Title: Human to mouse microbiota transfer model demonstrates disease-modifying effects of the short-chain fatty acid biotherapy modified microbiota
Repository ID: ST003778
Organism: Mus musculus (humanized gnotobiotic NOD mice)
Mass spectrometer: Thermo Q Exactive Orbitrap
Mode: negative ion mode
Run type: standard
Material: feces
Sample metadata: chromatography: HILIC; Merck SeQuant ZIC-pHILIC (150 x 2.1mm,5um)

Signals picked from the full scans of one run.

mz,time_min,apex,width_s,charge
379.827,18.74,3.3e4,33,-
438.780,18.74,3.0e4,18,-
360.819,18.76,1.3e5,32,-
400.814,18.76,9.2e4,30,-
176.932,18.76,8.1e4,42,-
257.865,18.76,6.4e4,15,-
636.689,18.76,5.0e4,17,-
334.840,18.76,4.7e4,25,-
387.813,18.76,4.6e4,24,-
376.797,18.76,3.7e4,21,-
296.847,18.76,3.6e4,41,-
318.834,18.76,3.3e4,18,-
374.805,18.77,1.5e5,20,-
120.938,18.77,9.6e4,37,-
538.718,18.77,7.9e4,18,-
314.877,18.77,6.1e4,21,-
472.773,18.77,6.0e4,15,-
436.779,18.77,5.6e4,24,-
242.904,18.77,5.5e4,47,-
196.924,18.77,5.2e4,13,-
448.782,18.77,5.0e4,9,-
289.855,18.77,4.7e4,23,-
502.752,18.77,4.6e4,23,-
239.881,18.77,4.2e4,20,-
321.845,18.77,4.1e4,41,-
268.862,18.77,4.0e4,26,-
327.838,18.77,3.9e4,16,-
325.853,18.77,3.2e4,78,-
232.884,18.77,3.2e4,19,-
560.710,18.77,3.0e4,23,-
524.745,18.77,3.0e4,18,-
136.953,18.79,1.5e5,33,-
174.937,18.79,1.2e5,14,-
478.791,18.79,8.5e4,17,-
494.757,18.79,8.3e4,18,-
88.988,18.79,7.3e4,29,-
98.964,18.79,6.0e4,26,-
325.822,18.79,4.9e4,19,-
331.841,18.79,4.5e4,11,-
530.733,18.79,4.4e4,13,-
474.772,18.79,3.7e4,26,-
614.708,18.79,3.6e4,10,-
532.705,18.79,3.5e4,11,-
385.797,18.79,3.5e4,15,-
592.728,18.79,3.4e4,7,-
412.761,18.79,3.4e4,19,-
462.783,18.79,3.0e4,14,-
352.822,18.80,8.8e4,18,-
97.959,18.80,7.8e4,26,-
418.779,18.80,4.5e4,15,-
316.839,18.80,3.7e4,33,-
412.808,18.80,3.6e4,38,-
208.884,18.80,3.6e4,39,-
634.690,18.80,3.6e4,8,-
96.949,18.82,9.3e4,4,-
276.847,18.82,7.7e4,28,-
500.772,18.82,7.4e4,21,-
218.905,18.82,6.1e4,18,-
96.972,18.82,5.3e4,6,-
514.758,18.82,5.1e4,18,-
309.853,18.82,4.6e4,24,-
394.807,18.82,3.7e4,13,-
256.869,18.82,3.2e4,25,-
316.850,18.82,3.0e4,14,-
402.804,18.84,1.2e5,28,-
505.750,18.84,3.3e4,10,-
134.916,18.85,1.3e5,37,-
516.737,18.85,7.7e4,21,-
218.889,18.85,5.4e4,30,-
362.836,18.85,3.8e4,45,-
519.744,18.85,3.6e4,17,-
388.806,18.85,3.4e4,18,-
160.930,18.85,3.1e4,51,-
664.681,18.85,3.1e4,16,-
340.827,18.87,5.8e4,56,-
342.838,18.87,4.2e4,33,-
416.787,18.87,3.8e4,32,-
343.836,18.87,3.6e4,16,-
236.873,18.87,3.5e4,17,-
280.872,18.88,7.0e4,90,-
226.886,18.88,6.0e4,41,-
406.832,18.88,5.0e4,29,-
138.970,18.88,3.3e4,46,-
580.714,18.88,3.1e4,10,-
370.824,18.90,3.5e4,36,-
460.159,18.92,9.4e4,15,1
341.845,18.92,4.2e4,99,-
465.790,18.92,3.2e4,28,-
271.871,18.93,6.7e4,36,-
291.867,18.93,5.6e4,49,-
311.870,18.93,3.4e4,12,-
274.881,18.95,4.5e4,78,-
363.832,18.95,4.1e4,4,-
608.715,18.95,4.1e4,13,-
413.806,18.95,3.5e4,38,-
178.815,18.95,3.2e4,45,-
414.802,18.96,3.7e4,53,-
434.800,18.98,3.4e4,72,-
242.891,18.98,3.0e4,23,-
298.874,19.00,8.2e4,66,-
403.808,19.00,3.3e4,13,-
466.787,19.01,7.3e4,53,-
445.795,19.05,3.1e4,11,-
240.880,19.06,8.2e4,78,-
337.861,19.06,4.4e4,84,-
332.843,19.06,3.1e4,9,-
423.804,19.08,4.1e4,18,-
654.710,19.11,3.3e4,5,-
594.744,19.14,3.2e4,16,-
241.894,19.16,3.5e4,41,-
167.932,19.19,3.2e4,80,-
396.820,19.19,3.1e4,10,-
486.783,19.21,3.5e4,41,-
101.981,19.21,3.5e4,100,-
330.871,19.22,1.4e5,132,-
290.878,19.24,3.2e4,25,-
436.836,19.25,6.4e4,77,-
365.844,19.25,3.8e4,20,-
476.786,19.25,3.5e4,29,-
360.851,19.25,3.4e4,17,-
531.255,19.27,5.0e4,71,-
561.756,19.27,3.1e4,23,-
173.957,19.29,4.7e4,261,-
487.782,19.29,3.5e4,14,-
329.875,19.32,6.1e4,63,-
448.805,19.32,3.6e4,49,-
310.878,19.33,7.9e4,88,-
498.778,19.33,3.6e4,39,-
151.040,19.33,3.1e4,96,-
379.849,19.35,7.0e4,101,-
741.499,19.35,3.5e4,99,-
361.844,19.37,3.5e4,51,-
470.810,19.37,3.4e4,40,-
317.866,19.38,5.3e4,31,-
664.712,19.38,3.4e4,18,-
382.856,19.38,3.0e4,21,-
387.835,19.41,6.0e4,91,-
334.855,19.41,5.4e4,79,-
351.865,19.41,4.7e4,63,-
432.831,19.41,3.8e4,42,-
490.306,19.41,3.4e4,57,-
564.765,19.41,3.3e4,33,-
443.826,19.41,3.1e4,8,-
294.903,19.43,1.3e5,111,-
502.787,19.43,3.0e4,12,-
169.014,19.45,6.0e4,105,-
367.838,19.45,5.8e4,122,-
400.841,19.45,3.6e4,20,-
615.734,19.45,3.1e4,11,-
334.896,19.46,1.3e5,102,-
359.852,19.48,1.0e5,117,-
591.734,19.48,3.3e4,10,-
525.786,19.48,3.2e4,11,-
146.966,19.50,1.5e5,85,-
309.878,19.50,8.5e4,83,-
312.916,19.50,6.6e4,93,-
420.821,19.50,4.4e4,69,-
522.778,19.50,4.3e4,19,-
343.860,19.50,3.7e4,63,-
604.741,19.50,3.7e4,22,-
529.768,19.50,3.2e4,38,-
430.818,19.53,1.4e5,149,-
503.796,19.53,3.4e4,39,-
452.811,19.54,5.4e4,126,-
488.309,19.56,8.1e4,74,-
348.856,19.56,3.4e4,15,-
276.893,19.58,7.7e4,91,-
232.925,19.58,3.3e4,134,-
400.867,19.59,8.9e4,97,-
500.817,19.61,6.3e4,102,-
414.846,19.61,5.0e4,96,-
416.842,19.61,4.2e4,54,-
473.804,19.61,3.3e4,47,-
409.825,19.62,8.0e4,140,-
311.891,19.62,6.3e4,89,-
636.729,19.62,4.0e4,30,-
554.765,19.62,3.6e4,13,-
281.871,19.62,3.2e4,42,-
268.924,19.64,4.0e4,88,-
515.791,19.64,3.8e4,26,-
562.754,19.66,3.4e4,30,-
536.784,19.67,4.4e4,137,-
516.789,19.67,4.3e4,64,-
541.762,19.67,4.2e4,28,-
326.867,19.69,1.2e5,123,-
349.855,19.69,6.6e4,106,-
344.877,19.69,5.2e4,83,-
372.860,19.69,3.6e4,18,-
421.834,19.69,3.1e4,50,-
180.926,19.69,3.0e4,82,-
434.843,19.70,1.1e5,125,-
489.303,19.70,9.4e4,88,-
713.472,19.70,4.4e4,67,-
431.818,19.72,3.8e4,13,-
253.888,19.74,1.2e5,160,-
523.778,19.74,3.3e4,46,-
575.761,19.74,3.2e4,13,-
444.826,19.74,3.0e4,8,-
437.809,19.75,4.3e4,117,-
482.804,19.75,4.1e4,92,-
265.896,19.77,5.5e4,130,-
456.791,19.80,3.2e4,35,-
551.760,19.83,3.4e4,12,-
370.845,19.83,3.3e4,16,-
582.749,19.83,3.1e4,44,-
368.872,19.85,5.6e4,124,-
272.922,19.85,5.1e4,111,-
718.690,19.85,3.6e4,10,-
307.869,19.85,3.3e4,78,-
332.844,19.86,3.6e4,20,-
100.993,19.86,3.0e4,23,-
220.902,19.88,9.1e4,157,-
440.817,19.88,4.9e4,185,-
593.747,19.88,3.4e4,14,-
486.783,19.88,3.0e4,22,-
296.873,19.90,5.5e4,6,-
371.860,19.90,3.2e4,49,-
318.878,19.91,4.2e4,69,-
646.725,19.91,3.4e4,6,-
590.737,19.91,3.3e4,25,-
386.837,19.93,4.9e4,19,-
115.004,19.93,3.0e4,175,-
465.817,19.94,3.8e4,37,-
498.778,19.94,3.5e4,31,-
471.809,19.96,4.1e4,91,-
257.067,19.96,3.7e4,11,-
372.859,19.96,3.3e4,15,-
238.914,19.98,6.4e4,83,-
432.831,19.98,5.0e4,19,-
291.895,19.99,1.0e5,106,-
301.057,19.99,4.2e4,12,-
448.803,20.01,4.7e4,12,-
497.777,20.01,3.3e4,29,-
417.812,20.02,4.8e4,65,-
395.821,20.02,4.0e4,173,-
398.830,20.04,5.7e4,119,-
333.881,20.04,4.3e4,61,-
656.723,20.04,3.1e4,26,-
411.839,20.06,8.0e4,96,-
422.835,20.06,5.3e4,6,-
315.870,20.06,4.3e4,133,-
353.876,20.06,4.2e4,63,-
311.849,20.06,3.3e4,6,-
401.838,20.07,4.2e4,157,-
564.768,20.07,3.6e4,28,-
299.882,20.09,3.9e4,30,-
616.737,20.09,3.3e4,21,-
290.877,20.09,3.2e4,21,-
664.713,20.10,3.5e4,22,-
636.730,20.10,3.4e4,35,-
390.842,20.10,3.1e4,13,-
514.794,20.12,4.7e4,38,-
473.805,20.12,3.4e4,31,-
306.870,20.14,1.4e5,151,-
361.865,20.15,9.9e4,102,-
410.824,20.15,9.8e4,114,-
306.897,20.17,1.1e5,301,-
258.909,20.17,5.7e4,44,-
626.733,20.17,3.2e4,14,-
502.785,20.17,3.2e4,15,-
277.895,20.17,3.1e4,15,-
427.810,20.18,5.9e4,51,-
586.754,20.18,3.7e4,27,-
391.842,20.21,9.1e4,157,-
412.833,20.21,5.7e4,84,-
603.742,20.21,3.0e4,13,-
634.723,20.23,3.9e4,8,-
467.787,20.23,3.1e4,25,-
316.869,20.26,7.5e4,93,-
278.881,20.26,5.1e4,194,-
182.922,20.26,3.9e4,176,-
372.859,20.26,3.4e4,18,-
312.860,20.28,3.2e4,40,-
486.810,20.28,3.0e4,7,-
554.767,20.30,5.0e4,19,-
352.863,20.30,4.5e4,54,-
718.690,20.30,3.2e4,15,-
547.780,20.30,3.1e4,19,-
585.757,20.30,3.0e4,19,-
418.824,20.31,4.0e4,14,-
308.864,20.31,3.1e4,8,-
321.846,20.31,3.0e4,45,-
441.815,20.33,7.4e4,78,-
429.823,20.33,6.8e4,124,-
364.872,20.33,3.1e4,8,-
341.868,20.34,1.2e5,124,-
323.857,20.34,9.8e4,143,-
154.947,20.34,8.4e4,272,-
414.803,20.34,3.7e4,63,-
615.736,20.34,3.4e4,39,-
486.782,20.34,3.1e4,20,-
556.779,20.36,4.2e4,42,-
504.794,20.36,4.2e4,39,-
612.729,20.36,4.2e4,28,-
247.912,20.37,1.1e5,171,-
533.775,20.37,5.0e4,146,-
331.846,20.37,4.9e4,70,-
564.765,20.37,4.5e4,65,-
403.850,20.37,4.3e4,101,-
604.742,20.37,3.6e4,40,-
497.778,20.37,3.6e4,10,-
119.050,20.37,3.2e4,154,-
273.884,20.39,1.1e5,184,-
246.930,20.39,9.7e4,318,-
494.799,20.39,8.3e4,190,-
419.824,20.39,5.8e4,165,-
520.769,20.39,4.0e4,86,-
116.072,20.39,3.3e4,64,-
434.800,20.39,3.2e4,74,-
103.004,20.41,3.1e4,20,-
341.845,20.41,3.1e4,32,-
289.388,20.41,3.0e4,19,-
369.851,20.42,7.0e4,96,-
500.784,20.42,3.2e4,33,-
486.810,20.44,3.3e4,12,-
633.722,20.44,3.2e4,26,-
543.772,20.45,3.9e4,20,-
307.869,20.45,3.4e4,62,-
352.894,20.45,3.1e4,112,-
574.758,20.45,3.1e4,33,-
525.787,20.45,3.0e4,59,-
299.882,20.47,4.0e4,44,-
433.828,20.47,4.0e4,77,-
450.816,20.50,9.2e4,189,-
357.843,20.52,4.1e4,90,-
337.861,20.52,3.0e4,14,-
575.760,20.52,3.0e4,31,-
498.778,20.53,3.7e4,19,-
209.009,20.53,3.0e4,7,-
464.820,20.55,3.8e4,60,-
565.763,20.55,3.6e4,35,-
448.803,20.57,4.4e4,15,-
624.733,20.57,3.1e4,15,-
300.894,20.58,5.7e4,73,-
544.770,20.58,4.2e4,56,-
311.849,20.58,3.2e4,25,-
350.869,20.60,1.0e5,152,-
406.817,20.60,7.4e4,8,-
532.775,20.60,4.1e4,116,-
554.768,20.60,3.8e4,22,-
242.904,20.60,3.5e4,13,-
614.739,20.60,3.3e4,20,-
376.839,20.61,8.6e4,149,-
426.814,20.61,6.0e4,93,-
462.807,20.61,4.7e4,76,-
596.753,20.61,3.9e4,11,-
644.719,20.61,3.7e4,18,-
592.744,20.61,3.4e4,9,-
414.803,20.61,3.0e4,30,-
603.742,20.63,3.8e4,12,-
689.708,20.63,3.2e4,12,-
398.826,20.65,5.1e4,18,-
319.875,20.65,3.3e4,132,-
312.901,20.65,3.3e4,44,-
672.699,20.65,3.2e4,12,-
314.858,20.66,6.0e4,41,-
418.824,20.66,4.8e4,100,-
540.763,20.66,4.7e4,99,-
402.838,20.66,4.6e4,18,-
522.779,20.66,3.9e4,149,-
329.875,20.66,3.5e4,16,-
523.777,20.68,4.5e4,12,-
263.887,20.68,4.5e4,184,-
374.829,20.68,3.9e4,110,-
180.958,20.69,1.4e5,486,-
412.834,20.71,3.8e4,10,-
421.833,20.71,3.3e4,17,-
490.790,20.73,4.6e4,66,-
417.812,20.73,4.4e4,53,-
718.692,20.73,3.1e4,27,-
551.759,20.74,4.0e4,117,-
527.758,20.74,3.2e4,10,-
486.810,20.74,3.0e4,37,-
552.758,20.76,4.6e4,128,-
509.773,20.76,4.3e4,123,-
579.743,20.76,3.0e4,8,-
632.721,20.77,3.7e4,58,-
654.716,20.77,3.2e4,23,-
368.851,20.81,4.4e4,108,-
487.782,20.81,4.1e4,66,-
384.825,20.82,4.2e4,27,-
548.751,20.82,3.5e4,44,-
524.787,20.82,3.5e4,27,-
625.735,20.82,3.0e4,47,-
356.843,20.84,1.0e5,157,-
479.794,20.84,6.3e4,31,-
553.767,20.84,3.5e4,64,-
718.691,20.84,3.1e4,6,-
471.808,20.86,4.1e4,38,-
636.730,20.86,4.1e4,27,-
570.745,20.86,3.4e4,13,-
697.699,20.86,3.3e4,14,-
582.749,20.87,3.5e4,67,-
91.040,20.90,3.0e4,93,-
558.747,20.92,3.7e4,17,-
448.803,20.92,3.1e4,9,-
521.778,20.94,4.5e4,11,-
486.780,20.95,3.0e4,11,-
476.786,20.97,4.8e4,82,-
674.706,20.97,3.7e4,16,-
